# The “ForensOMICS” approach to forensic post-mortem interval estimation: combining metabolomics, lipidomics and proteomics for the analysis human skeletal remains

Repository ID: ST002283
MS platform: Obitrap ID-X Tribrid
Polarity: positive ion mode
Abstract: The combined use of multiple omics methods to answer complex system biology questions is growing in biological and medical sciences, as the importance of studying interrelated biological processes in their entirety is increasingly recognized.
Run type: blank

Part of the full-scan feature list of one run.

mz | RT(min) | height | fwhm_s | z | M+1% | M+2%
778.547 | 2.46 | 6.9e5 | 6 | - | - | -
352.322 | 2.50 | 5.8e5 | 7 | - | - | -
734.522 | 2.52 | 9.4e5 | 9 | - | - | -
711.505 | 2.53 | 2.8e6 | 11 | 1 | 37 | -
733.518 | 2.53 | 2.3e6 | 10 | 2 | 86 | -
667.479 | 2.57 | 4.0e6 | 6 | 2 | 67 | -
689.492 | 2.57 | 3.7e6 | 5 | 2 | 71 | -
712.007 | 2.57 | 2.5e6 | 10 | - | - | -
879.611 | 2.57 | 7.4e5 | 1 | - | - | -
645.466 | 2.62 | 2.7e6 | 9 | 2 | 76 | -
623.955 | 2.62 | 1.7e6 | 9 | 2 | 48 | -
582.208 | 2.63 | 8.1e6 | 4 | 1 | 53 | 35
537.150 | 2.63 | 7.4e5 | 5 | 1 | 52 | 35
554.176 | 2.63 | 4.0e6 | 5 | 1 | 48 | 33
371.102 | 2.63 | 3.1e6 | 5 | 1 | 29 | 17
623.453 | 2.63 | 2.6e6 | 8 | - | - | -
672.526 | 2.65 | 6.9e5 | 8 | - | - | -
546.401 | 2.67 | 1.2e6 | 4 | - | - | -
601.440 | 2.67 | 2.2e6 | 11 | 2 | 67 | -
602.443 | 2.69 | 6.1e5 | 9 | - | - | -
360.311 | 2.69 | 8.7e6 | 4 | 1 | 23 | 3
579.427 | 2.71 | 2.0e6 | 9 | 1 | 26 | -
621.771 | 2.71 | 5.8e5 | 9 | 3 | 98 | -
628.500 | 2.72 | 7.9e5 | 9 | - | - | -
579.928 | 2.73 | 1.4e6 | 9 | 1 | 12 | -
557.413 | 2.75 | 1.9e6 | 9 | 2 | 63 | -
535.401 | 2.75 | 1.7e6 | 9 | - | - | -
607.095 | 2.75 | 7.6e5 | 7 | 3 | 94 | -
592.754 | 2.77 | 7.7e5 | 8 | - | - | -
577.744 | 2.81 | 1.2e6 | 5 | 3 | 81 | -
615.487 | 2.81 | 1.1e6 | 5 | - | - | -
563.069 | 2.81 | 1.1e6 | 5 | 3 | 80 | -
466.411 | 2.81 | 1.0e6 | 1 | - | - | -
584.473 | 2.81 | 1.0e6 | 3 | 1 | 35 | -
422.385 | 2.81 | 9.9e5 | 1 | 1 | 31 | -
535.902 | 2.81 | 9.8e5 | 8 | - | - | -
378.359 | 2.81 | 9.4e5 | 17 | - | - | -
879.612 | 2.81 | 8.3e5 | 6 | 2 | 125 | -
708.512 | 2.81 | 7.7e5 | 1 | 1 | 48 | -
399.395 | 2.81 | 6.4e5 | 5 | 1 | 31 | -
747.567 | 2.81 | 5.8e5 | 2 | - | - | -
835.585 | 2.81 | 1.9e6 | 3 | 2 | 106 | -
540.447 | 2.81 | 1.7e6 | 3 | 1 | 29 | 8
513.387 | 2.81 | 1.5e6 | 5 | 2 | 60 | -
857.599 | 2.81 | 1.4e6 | 6 | 2 | 98 | -
790.589 | 2.81 | 1.4e6 | 1 | 1 | 34 | -
659.514 | 2.81 | 1.1e6 | 7 | - | - | -
510.437 | 2.81 | 1.1e6 | 1 | 1 | 32 | -
814.576 | 2.81 | 1.0e6 | 8 | 1 | 16 | -
592.420 | 2.81 | 9.7e5 | 7 | - | - | -
554.463 | 2.81 | 8.9e5 | 1 | 1 | 28 | -
1008.740 | 2.81 | 7.7e5 | 2 | 1 | 58 | 13
904.693 | 2.81 | 7.2e5 | 1 | - | - | -
901.624 | 2.81 | 6.9e5 | 1 | - | - | -
1080.797 | 2.81 | 6.5e5 | 1 | 1 | 60 | 24
1036.771 | 2.81 | 6.5e5 | 1 | 1 | 53 | 19
1052.766 | 2.81 | 6.5e5 | 1 | 1 | 71 | 16
822.072 | 2.81 | 6.4e5 | 5 | 2 | 57 | -
992.745 | 2.81 | 6.2e5 | 1 | 1 | 57 | -
598.489 | 2.81 | 5.9e5 | 1 | 1 | 27 | -
1124.823 | 2.81 | 5.9e5 | 1 | 1 | 65 | 22
672.490 | 2.81 | 5.8e5 | 17 | - | - | -
878.641 | 2.81 | 5.8e5 | 2 | - | - | -
813.573 | 2.84 | 2.2e6 | 8 | 2 | 88 | -
548.394 | 2.84 | 9.3e5 | 9 | 1 | 19 | -
491.375 | 2.84 | 8.1e5 | 8 | 1 | 14 | -
964.714 | 2.84 | 6.9e5 | 6 | - | - | -
354.337 | 2.84 | 5.8e5 | 5 | - | - | -
548.728 | 2.86 | 9.0e5 | 11 | - | - | -
534.053 | 2.86 | 7.2e5 | 10 | - | - | -
792.061 | 2.88 | 2.5e6 | 8 | - | - | -
469.361 | 2.89 | 5.6e5 | 6 | 2 | 38 | -
834.615 | 2.92 | 8.5e5 | 6 | 1 | 28 | -
519.043 | 2.93 | 6.2e5 | 9 | - | - | -
748.035 | 2.94 | 6.0e6 | 3 | 2 | 45 | -
769.547 | 2.94 | 5.2e6 | 5 | 2 | 81 | -
791.559 | 2.94 | 3.3e6 | 7 | 1 | 45 | 8
496.421 | 2.94 | 1.6e6 | 6 | - | - | -
876.661 | 2.94 | 8.6e5 | 3 | 1 | 56 | -
920.687 | 2.94 | 7.3e5 | 6 | - | - | -
1080.797 | 2.94 | 7.2e5 | 1 | - | - | -
844.085 | 2.94 | 6.7e5 | 2 | - | - | -
761.547 | 2.94 | 6.2e5 | 2 | 2 | 63 | -
519.377 | 2.94 | 6.1e5 | 6 | 3 | 58 | -
673.495 | 2.94 | 6.0e5 | 2 | 2 | 41 | -
598.489 | 2.94 | 5.8e5 | 1 | - | - | -
793.064 | 2.94 | 5.6e5 | 7 | - | - | -
703.508 | 2.99 | 8.0e6 | 2 | 2 | 67 | -
725.521 | 2.99 | 7.7e6 | 4 | 2 | 82 | -
747.534 | 2.99 | 6.5e6 | 1 | - | - | -
431.385 | 2.99 | 6.2e6 | 3 | 1 | 26 | 5
836.087 | 2.99 | 1.5e6 | 2 | - | - | -
452.395 | 2.99 | 1.3e6 | 8 | 1 | 27 | -
533.719 | 2.99 | 8.6e5 | 2 | - | - | -
628.463 | 2.99 | 7.9e5 | 4 | - | - | -
832.636 | 2.99 | 7.6e5 | 3 | 1 | 63 | -
843.583 | 2.99 | 7.5e5 | 1 | 1 | 55 | -
689.524 | 2.99 | 6.8e5 | 1 | 1 | 16 | -
717.522 | 2.99 | 6.0e5 | 1 | - | - | -
476.217 | 2.99 | 5.9e5 | 2 | 1 | 41 | -
580.430 | 2.99 | 5.8e5 | 1 | - | - | -
902.127 | 2.99 | 5.7e5 | 1 | - | - | -
658.475 | 2.99 | 5.6e5 | 1 | - | - | -
371.102 | 3.01 | 1.6e6 | 5 | 1 | 29 | 18
631.194 | 3.02 | 1.2e6 | 4 | 1 | 44 | 13
656.226 | 3.03 | 9.1e6 | 2 | 1 | 63 | 41
628.195 | 3.03 | 6.4e6 | 5 | 1 | 59 | 42
681.495 | 3.03 | 5.5e6 | 7 | 2 | 76 | -
510.437 | 3.03 | 9.4e5 | 2 | 1 | 31 | -
408.369 | 3.03 | 8.8e5 | 6 | - | - | -
788.609 | 3.03 | 7.9e5 | 3 | 1 | 39 | -
727.026 | 3.03 | 7.3e5 | 8 | - | - | -
554.463 | 3.03 | 7.3e5 | 2 | - | - | -
695.511 | 3.03 | 5.7e5 | 1 | 2 | 56 | -
659.482 | 3.09 | 5.3e6 | 9 | 2 | 80 | -
431.385 | 3.09 | 2.9e6 | 4 | 1 | 31 | -
637.469 | 3.10 | 4.7e6 | 10 | 2 | 70 | -
638.472 | 3.13 | 1.5e6 | 9 | - | - | -
519.376 | 3.16 | 5.6e5 | 3 | 1 | 15 | -
615.455 | 3.17 | 5.0e6 | 8 | 2 | 67 | -
510.437 | 3.20 | 1.1e6 | 1 | 1 | 27 | -
1168.849 | 3.20 | 8.5e5 | 2 | 1 | 66 | 30
1212.876 | 3.20 | 6.8e5 | 2 | 1 | 66 | 28
593.442 | 3.21 | 4.0e6 | 8 | 2 | 69 | -
571.429 | 3.25 | 2.9e6 | 9 | 2 | 63 | -
1124.824 | 3.27 | 6.8e5 | 4 | - | - | -
1080.798 | 3.29 | 7.3e5 | 4 | 1 | 72 | 20
549.416 | 3.31 | 2.3e6 | 8 | 2 | 70 | -
527.403 | 3.38 | 2.7e6 | 5 | 2 | 53 | -
505.391 | 3.38 | 1.4e6 | 8 | - | - | -
792.563 | 3.38 | 9.9e5 | 1 | - | - | -
857.599 | 3.38 | 8.8e5 | 2 | 1 | 45 | -
734.521 | 3.38 | 8.6e5 | 2 | - | - | -
879.611 | 3.38 | 7.1e5 | 2 | 2 | 95 | -
1036.771 | 3.38 | 9.7e5 | 2 | 1 | 61 | 19
992.745 | 3.38 | 1.1e6 | 2 | 1 | 54 | 17
554.463 | 3.38 | 7.1e5 | 2 | 1 | 42 | -
505.892 | 3.43 | 7.4e5 | 10 | 2 | 41 | -
948.719 | 3.50 | 1.2e6 | 3 | 1 | 46 | -
770.550 | 3.50 | 1.2e6 | 2 | - | - | -
834.615 | 3.50 | 8.3e5 | 4 | - | - | -
554.463 | 3.50 | 5.7e5 | 2 | 1 | 37 | -
835.586 | 3.51 | 1.2e6 | 2 | - | - | -
904.693 | 3.51 | 9.7e5 | 6 | - | - | -
483.377 | 3.51 | 8.2e5 | 8 | 2 | 65 | -
880.113 | 3.51 | 5.7e5 | 3 | 1 | 28 | -
702.214 | 3.54 | 8.1e6 | 4 | 1 | 57 | 46
730.245 | 3.54 | 4.6e6 | 4 | 1 | 69 | 49
445.121 | 3.54 | 1.4e6 | 4 | 1 | 36 | 21
522.205 | 3.54 | 9.1e5 | 4 | 1 | 50 | 23
550.236 | 3.54 | 8.1e5 | 4 | 1 | 47 | 28
860.667 | 3.57 | 7.4e5 | 11 | - | - | -
816.641 | 3.68 | 8.2e5 | 7 | 1 | 54 | 12
962.672 | 3.73 | 6.7e5 | 4 | 1 | 62 | -
772.615 | 3.73 | 5.6e5 | 6 | 1 | 63 | -
554.463 | 3.73 | 5.6e5 | 2 | - | - | -
416.374 | 3.82 | 1.3e6 | 4 | 1 | 26 | -
728.588 | 3.84 | 6.6e5 | 3 | 1 | 36 | 12
513.843 | 3.97 | 2.0e6 | 2 | - | - | -
534.371 | 4.03 | 1.5e6 | 2 | 1 | 33 | -
792.563 | 4.04 | 1.1e6 | 2 | - | - | -
756.534 | 4.04 | 8.2e5 | 2 | - | - | -
734.521 | 4.04 | 8.1e5 | 9 | - | - | -
708.512 | 4.04 | 8.1e5 | 2 | - | - | -
821.570 | 4.04 | 7.6e5 | 1 | 2 | 90 | -
607.095 | 4.04 | 6.9e5 | 2 | 1 | 20 | -
554.463 | 4.04 | 6.8e5 | 1 | - | - | -
858.602 | 4.04 | 5.7e5 | 1 | - | - | -
879.611 | 4.04 | 5.6e5 | 2 | 1 | 68 | -
705.012 | 4.04 | 5.6e5 | 2 | - | - | -
621.770 | 4.04 | 5.6e5 | 2 | 3 | 86 | -
504.361 | 4.11 | 1.1e6 | 5 | 1 | 33 | -
799.557 | 4.15 | 1.0e6 | 2 | 2 | 75 | -
510.437 | 4.15 | 9.4e5 | 2 | 1 | 29 | -
857.599 | 4.15 | 8.9e5 | 2 | 2 | 92 | -
466.411 | 4.15 | 8.8e5 | 2 | - | - | -
880.113 | 4.15 | 7.6e5 | 2 | - | - | -
902.126 | 4.15 | 6.8e5 | 1 | - | - | -
904.692 | 4.15 | 6.8e5 | 2 | - | - | -
948.719 | 4.15 | 6.7e5 | 2 | 1 | 64 | 20
992.745 | 4.15 | 6.5e5 | 2 | 1 | 60 | 14
1080.797 | 4.15 | 6.3e5 | 1 | 1 | 65 | 22
554.463 | 4.15 | 6.2e5 | 2 | 1 | 44 | -
1124.823 | 4.15 | 5.7e5 | 1 | - | - | -
816.640 | 4.15 | 5.6e5 | 1 | 1 | 52 | -
513.842 | 4.20 | 1.5e6 | 2 | - | - | -
776.232 | 4.28 | 5.7e6 | 5 | 1 | 77 | 66
804.263 | 4.28 | 4.7e6 | 4 | 1 | 75 | 59
624.254 | 4.28 | 1.1e6 | 4 | 1 | 53 | 42
596.223 | 4.28 | 1.8e6 | 4 | 1 | 51 | 36
640.195 | 4.42 | 7.2e5 | 4 | 1 | 59 | 41
612.163 | 4.44 | 1.2e6 | 10 | 1 | 55 | 43
814.576 | 4.47 | 7.5e5 | 2 | - | - | -
422.385 | 4.59 | 1.0e6 | 3 | - | - | -
703.540 | 4.59 | 9.7e5 | 2 | - | - | -
466.411 | 4.59 | 9.2e5 | 4 | - | - | -
879.611 | 4.59 | 6.1e5 | 3 | - | - | -
510.437 | 4.61 | 9.1e5 | 2 | 1 | 32 | -
554.463 | 4.61 | 7.5e5 | 1 | - | - | -
1036.771 | 4.61 | 5.6e5 | 4 | - | - | -
510.437 | 4.81 | 8.0e5 | 4 | - | - | -
814.576 | 4.89 | 6.5e5 | 7 | 2 | 53 | -
554.463 | 4.98 | 5.6e5 | 3 | 1 | 37 | -
510.437 | 4.98 | 7.6e5 | 2 | - | - | -
821.570 | 5.05 | 8.3e5 | 3 | - | - | -
756.534 | 5.05 | 7.7e5 | 3 | - | - | -
510.437 | 5.07 | 9.5e5 | 3 | - | - | -
1036.771 | 5.07 | 7.5e5 | 3 | 1 | 44 | -
879.611 | 5.07 | 6.5e5 | 3 | - | - | -
554.463 | 5.07 | 5.6e5 | 3 | 1 | 45 | -
850.250 | 5.22 | 5.3e6 | 5 | 1 | 83 | 67
878.281 | 5.22 | 4.9e6 | 2 | 1 | 74 | 68
881.280 | 5.22 | 1.7e6 | 2 | 1 | 43 | 18
834.614 | 5.22 | 1.1e6 | 4 | - | - | -
510.437 | 5.22 | 1.1e6 | 4 | - | - | -
554.463 | 5.22 | 9.0e5 | 1 | - | - | -
877.261 | 5.22 | 6.6e5 | 2 | - | - | -
682.999 | 5.22 | 6.2e5 | 2 | - | - | -
1037.774 | 5.22 | 5.7e5 | 1 | 1 | 25 | -
670.242 | 5.26 | 2.7e6 | 4 | 1 | 67 | 37
836.087 | 5.26 | 1.7e6 | 2 | - | - | -
698.273 | 5.26 | 1.5e6 | 2 | 1 | 62 | 44
592.754 | 5.26 | 1.0e6 | 2 | - | - | -
607.430 | 5.26 | 8.0e5 | 2 | - | - | -
902.126 | 5.26 | 7.7e5 | 2 | - | - | -
519.043 | 5.26 | 7.4e5 | 2 | - | - | -
901.624 | 5.27 | 6.2e5 | 2 | 1 | 52 | -
992.745 | 5.27 | 6.2e5 | 2 | - | - | -
568.401 | 5.34 | 6.4e5 | 1 | - | - | -
578.413 | 5.34 | 5.7e5 | 4 | - | - | -
563.069 | 5.35 | 9.4e5 | 1 | - | - | -
466.411 | 5.35 | 1.0e6 | 2 | - | - | -
843.583 | 5.35 | 7.0e5 | 4 | - | - | -
814.074 | 5.38 | 1.9e6 | 3 | - | - | -
799.557 | 5.38 | 1.2e6 | 3 | - | - | -
857.599 | 5.38 | 1.0e6 | 4 | 1 | 52 | -
879.612 | 5.38 | 9.9e5 | 1 | 2 | 91 | -
703.540 | 5.38 | 9.7e5 | 4 | - | - | -
821.570 | 5.38 | 7.6e5 | 4 | 2 | 118 | -
901.625 | 5.38 | 6.5e5 | 1 | - | - | -
645.498 | 5.38 | 6.3e5 | 4 | - | - | -
771.051 | 5.38 | 5.6e5 | 2 | - | - | -
510.437 | 5.41 | 1.1e6 | 1 | - | - | -
1036.771 | 5.41 | 8.9e5 | 1 | - | - | -
554.462 | 5.41 | 8.7e5 | 1 | - | - | -
1212.875 | 5.41 | 7.7e5 | 1 | 1 | 52 | -
844.085 | 5.41 | 7.0e5 | 1 | - | - | -
1081.800 | 5.41 | 6.2e5 | 1 | 1 | 35 | -
711.505 | 5.44 | 2.8e6 | 3 | - | - | -
813.572 | 5.44 | 2.4e6 | 2 | - | - | -
714.213 | 5.44 | 1.9e6 | 2 | 1 | 64 | 37
686.182 | 5.44 | 1.8e6 | 10 | 1 | 68 | 49
800.058 | 5.44 | 1.2e6 | 2 | - | - | -
422.385 | 5.44 | 1.1e6 | 2 | 1 | 30 | -
622.105 | 5.44 | 6.7e5 | 2 | - | - | -
364.343 | 5.44 | 6.6e5 | 3 | - | - | -
553.725 | 5.44 | 6.5e5 | 2 | 3 | 65 | -
836.087 | 5.44 | 1.6e6 | 2 | 2 | 58 | -
821.569 | 5.44 | 9.1e5 | 2 | 2 | 82 | -
879.611 | 5.44 | 8.9e5 | 2 | - | - | -
554.463 | 5.44 | 8.1e5 | 2 | 1 | 41 | -
901.624 | 5.44 | 6.1e5 | 3 | - | - | -
858.601 | 5.44 | 5.8e5 | 2 | - | - | -
510.437 | 5.45 | 1.4e6 | 2 | - | - | -
466.410 | 5.45 | 1.3e6 | 2 | - | - | -
843.583 | 5.45 | 8.5e5 | 2 | 2 | 71 | -
948.719 | 5.45 | 8.3e5 | 4 | - | - | -
568.401 | 5.45 | 7.2e5 | 2 | - | - | -
658.474 | 5.45 | 5.9e5 | 2 | - | - | -
880.614 | 5.45 | 5.8e5 | 2 | - | - | -
1037.774 | 5.45 | 5.7e5 | 2 | - | - | -
924.139 | 5.45 | 5.7e5 | 2 | - | - | -
598.489 | 5.45 | 5.6e5 | 2 | - | - | -
857.599 | 5.48 | 1.5e6 | 2 | - | - | -
756.535 | 5.48 | 9.7e5 | 2 | - | - | -
902.127 | 5.48 | 8.7e5 | 1 | - | - | -
800.561 | 5.48 | 7.3e5 | 3 | - | - | -
598.086 | 5.48 | 6.2e5 | 1 | - | - | -
626.215 | 5.60 | 6.5e5 | 6 | - | - | -
799.557 | 5.66 | 1.0e6 | 3 | - | - | -
1036.771 | 5.66 | 7.7e5 | 2 | - | - | -
1080.797 | 5.66 | 7.7e5 | 2 | 1 | 61 | -
822.072 | 5.66 | 6.3e5 | 5 | - | - | -
1124.824 | 5.66 | 5.6e5 | 3 | - | - | -
771.051 | 5.94 | 5.9e5 | 1 | - | - | -
924.269 | 6.15 | 4.5e6 | 5 | - | - | -
925.270 | 6.15 | 4.3e6 | 5 | 1 | 81 | 50
952.300 | 6.15 | 2.7e6 | 3 | 1 | 88 | 79
578.079 | 6.15 | 8.8e5 | 3 | - | - | -
519.377 | 6.15 | 6.5e5 | 1 | - | - | -
549.062 | 6.15 | 6.0e5 | 1 | - | - | -
571.429 | 6.16 | 3.9e6 | 102 | - | - | -
623.954 | 6.16 | 2.4e6 | 1 | - | - | -
535.401 | 6.16 | 1.9e6 | 3 | 2 | 48 | -
616.458 | 6.16 | 1.7e6 | 4 | 1 | 6 | -
505.390 | 6.16 | 1.7e6 | 62 | - | - | -
491.375 | 6.16 | 1.1e6 | 9 | - | - | -
388.255 | 6.16 | 7.1e5 | 1 | - | - | -
513.889 | 6.16 | 7.1e5 | 2 | - | - | -
539.050 | 6.16 | 6.7e5 | 1 | - | - | -
563.738 | 6.19 | 7.6e5 | 6 | - | - | -
725.521 | 6.23 | 6.3e6 | 26 | - | - | -
704.010 | 6.23 | 5.0e6 | 31 | 1 | 16 | -
593.442 | 6.23 | 4.9e6 | 31 | 2 | 63 | -
712.007 | 6.23 | 2.6e6 | 11 | - | - | -
814.075 | 6.23 | 2.5e6 | 8 | - | - | -
571.931 | 6.23 | 2.5e6 | 41 | - | - | -
734.020 | 6.23 | 2.2e6 | 30 | - | - | -
770.550 | 6.23 | 2.0e6 | 4 | - | - | -
777.544 | 6.23 | 1.5e6 | 8 | - | - | -
624.456 | 6.23 | 1.2e6 | 1 | - | - | -
533.718 | 6.23 | 1.2e6 | 16 | 3 | 106 | -
668.482 | 6.23 | 1.1e6 | 15 | - | - | -
880.113 | 6.23 | 9.4e5 | 4 | - | - | -
836.589 | 6.23 | 9.0e5 | 9 | - | - | -
682.999 | 6.23 | 8.3e5 | 5 | - | - | -
756.534 | 6.23 | 7.9e5 | 8 | - | - | -
636.446 | 6.23 | 6.4e5 | 2 | - | - | -
528.407 | 6.23 | 6.3e5 | 6 | - | - | -
924.140 | 6.23 | 5.9e5 | 2 | - | - | -
554.060 | 6.23 | 5.6e5 | 3 | - | - | -
550.419 | 6.25 | 7.8e5 | 6 | - | - | -
774.291 | 6.25 | 6.9e5 | 3 | - | - | -
744.261 | 6.26 | 2.5e6 | 4 | 1 | 59 | 50
772.292 | 6.26 | 1.2e6 | 2 | 1 | 74 | -
592.754 | 6.26 | 1.0e6 | 8 | - | - | -
844.085 | 6.26 | 7.6e5 | 2 | 1 | 17 | -
636.781 | 6.26 | 6.2e5 | 4 | 3 | 72 | -
673.495 | 6.26 | 5.7e5 | 6 | - | - | -
527.403 | 6.29 | 2.5e6 | 41 | - | - | -
621.771 | 6.29 | 6.9e5 | 9 | 3 | 96 | -
580.430 | 6.29 | 5.7e5 | 3 | - | - | -
659.482 | 6.33 | 6.3e6 | 31 | 1 | 37 | 4
579.426 | 6.33 | 2.3e6 | 13 | 2 | 67 | -
704.511 | 6.33 | 2.0e6 | 11 | - | - | -
857.599 | 6.33 | 1.7e6 | 2 | - | - | -
799.557 | 6.33 | 1.5e6 | 2 | - | - | -
602.443 | 6.33 | 7.7e5 | 12 | - | - | -
749.038 | 6.33 | 7.6e5 | 4 | - | - | -
832.635 | 6.33 | 6.8e5 | 2 | - | - | -
636.780 | 6.33 | 6.5e5 | 2 | - | - | -
771.051 | 6.33 | 6.1e5 | 2 | - | - | -
920.687 | 6.33 | 5.9e5 | 3 | - | - | -
524.375 | 6.33 | 5.7e5 | 4 | - | - | -
858.602 | 6.34 | 7.5e5 | 3 | - | - | -
717.521 | 6.34 | 5.9e5 | 2 | - | - | -
748.537 | 6.35 | 2.0e6 | 30 | - | - | -
769.547 | 6.42 | 4.3e6 | 21 | - | - | -
760.201 | 6.42 | 2.1e6 | 9 | 1 | 61 | 63
788.232 | 6.42 | 1.2e6 | 4 | - | - | -
577.744 | 6.42 | 1.1e6 | 2 | - | - | -
422.385 | 6.42 | 1.1e6 | 2 | - | - | -
860.666 | 6.42 | 1.1e6 | 16 | - | - | -
948.718 | 6.42 | 1.1e6 | 1 | 1 | 57 | -
510.437 | 6.42 | 1.0e6 | 1 | 1 | 41 | -
466.411 | 6.42 | 1.0e6 | 2 | 1 | 41 | -
1036.771 | 6.42 | 1.0e6 | 2 | - | - | -
790.231 | 6.42 | 9.5e5 | 1 | 1 | 53 | 25
734.521 | 6.42 | 9.2e5 | 7 | - | - | -
592.420 | 6.42 | 8.9e5 | 2 | - | - | -
843.583 | 6.42 | 7.2e5 | 2 | - | - | -
1081.800 | 6.42 | 6.7e5 | 2 | 1 | 36 | -
800.560 | 6.42 | 5.9e5 | 10 | - | - | -
748.035 | 6.42 | 4.3e6 | 20 | - | - | -
813.573 | 6.42 | 2.4e6 | 2 | 1 | 52 | -
835.585 | 6.42 | 1.9e6 | 2 | 2 | 95 | -
879.611 | 6.42 | 1.1e6 | 1 | - | - | -
789.233 | 6.42 | 1.0e6 | 1 | - | - | -
822.072 | 6.42 | 8.4e5 | 9 | 2 | 54 | -
901.624 | 6.42 | 8.3e5 | 1 | 2 | 96 | -
568.401 | 6.42 | 7.2e5 | 2 | - | - | -
1008.740 | 6.42 | 6.1e5 | 1 | - | - | -
788.609 | 6.42 | 5.7e5 | 2 | - | - | -
791.560 | 6.43 | 3.5e6 | 15 | 1 | 40 | -
858.100 | 6.43 | 1.5e6 | 13 | - | - | -
690.495 | 6.43 | 1.4e6 | 1 | - | - | -
747.567 | 6.43 | 8.6e5 | 2 | 1 | 25 | -
820.599 | 6.43 | 6.4e5 | 5 | 1 | 34 | -
866.097 | 6.43 | 6.0e5 | 2 | - | - | -
519.043 | 6.44 | 7.6e5 | 9 | - | - | -
904.693 | 6.48 | 1.3e6 | 11 | - | - | -
992.745 | 6.48 | 1.1e6 | 4 | - | - | -
1080.798 | 6.48 | 1.0e6 | 3 | - | - | -
1168.849 | 6.48 | 8.5e5 | 1 | 1 | 61 | -
554.463 | 6.48 | 8.2e5 | 1 | - | - | -
1212.875 | 6.48 | 7.1e5 | 2 | - | - | -
728.589 | 6.48 | 6.8e5 | 4 | - | - | -
964.714 | 6.48 | 6.7e5 | 1 | - | - | -
861.670 | 6.48 | 6.1e5 | 5 | 1 | 32 | -
1037.775 | 6.48 | 5.9e5 | 4 | - | - | -
1215.746 | 6.48 | 6.5e5 | 4 | - | - | -
724.507 | 6.49 | 9.4e5 | 6 | - | - | -
1194.817 | 6.50 | 3.2e6 | 4 | 1 | 82 | 36
1222.849 | 6.51 | 4.0e6 | 4 | 1 | 84 | 37
700.235 | 6.57 | 9.3e5 | 4 | 1 | 53 | 42
821.570 | 6.57 | 8.6e5 | 4 | - | - | -
563.403 | 6.76 | 1.0e6 | 6 | - | - | -
621.771 | 6.76 | 7.6e5 | 7 | - | - | -
844.085 | 6.76 | 7.4e5 | 6 | - | - | -
631.497 | 6.78 | 1.0e6 | 4 | 1 | 44 | -
